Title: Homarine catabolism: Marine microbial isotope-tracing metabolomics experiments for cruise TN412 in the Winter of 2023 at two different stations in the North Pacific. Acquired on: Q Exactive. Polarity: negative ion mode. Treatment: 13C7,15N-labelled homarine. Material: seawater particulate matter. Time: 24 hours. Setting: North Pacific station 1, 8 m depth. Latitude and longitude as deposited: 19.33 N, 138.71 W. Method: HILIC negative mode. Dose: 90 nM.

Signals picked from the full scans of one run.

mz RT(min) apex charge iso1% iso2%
226.054 14.98 8.5e4 - - -
61.036 14.98 7.4e4 - - -
215.074 15.00 1.7e5 - - -
200.986 15.00 1.2e5 - - -
137.940 15.01 4.6e5 - - -
118.941 15.01 3.3e5 - - -
87.044 15.06 4.9e5 - - -
96.712 15.09 3.7e5 - - -
123.957 15.09 3.3e5 - - -
198.919 15.10 4.0e5 - - -
218.893 15.13 4.3e5 - - -
217.897 15.13 3.4e5 - - -
100.959 15.15 4.1e5 - - -
532.770 15.15 3.8e5 - - -
96.888 15.18 2.6e5 - - -
135.944 15.21 3.4e5 - - -
96.870 15.21 3.1e5 - - -
61.115 15.24 2.8e5 - - -
118.941 15.26 4.1e5 - - -
152.917 15.31 2.8e5 - - -
96.713 15.32 4.7e5 - - -
93.033 15.32 2.8e5 - - -
61.017 15.32 2.5e5 - - -
91.021 15.35 3.4e5 - - -
101.060 15.37 2.7e5 - - -
532.769 15.37 2.6e5 - - -
138.937 15.38 4.8e5 - - -
73.028 15.38 4.5e5 - - -
214.081 15.40 2.1e5 - - -
75.008 15.40 1.8e5 - - -
115.075 15.42 4.8e5 - - -
255.233 15.43 1.6e5 - - -
434.815 15.43 1.0e5 - - -
249.970 15.45 7.5e4 - - -
61.036 15.48 7.7e4 - - -
166.054 15.49 2.1e5 - - -
61.027 15.49 1.1e5 - - -
196.885 15.51 9.6e4 - - -
336.834 15.51 9.6e4 - - -
205.159 15.51 9.0e4 - - -
